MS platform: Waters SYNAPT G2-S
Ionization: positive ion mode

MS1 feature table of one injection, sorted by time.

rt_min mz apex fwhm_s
12.93 251.045 1.3e3 15
12.93 940.679 9.9e2 33
12.93 341.265 6.2e2 38
12.93 1007.693 5.9e2 20
12.93 616.494 5.2e2 21
12.97 139.987 3.7e3 85
12.97 800.605 1.5e3 88
12.97 694.556 1.2e3 54
12.97 757.543 9.2e2 36
12.97 789.576 8.5e2 50
12.97 99.512 6.5e2 65
12.97 825.564 5.7e2 66
12.97 627.530 4.9e2 47
13.02 155.129 2.0e3 83
13.02 938.663 9.3e2 25
13.02 453.783 6.8e2 50
13.02 745.536 6.4e2 23
13.02 703.494 5.9e2 36
13.02 796.603 4.9e2 36
13.02 332.329 4.8e2 25
13.06 363.309 8.9e2 28
13.06 679.562 8.3e2 54
13.06 115.964 6.6e2 71
13.06 944.688 6.5e2 29
13.06 705.549 5.8e2 13
13.06 953.638 5.6e2 30
13.06 949.708 5.1e2 29
13.09 719.527 2.2e3 45
13.09 687.197 1.2e3 33
13.09 729.501 9.5e2 40
13.09 297.216 8.9e2 74
13.09 717.551 7.7e2 16
13.09 143.958 7.3e2 81
13.09 357.238 6.8e2 72
13.09 747.565 6.1e2 32
13.09 605.472 5.4e2 23
13.09 811.579 5.0e2 31
13.09 407.334 5.0e2 24
13.09 182.961 4.9e2 42
13.09 103.955 4.8e2 50
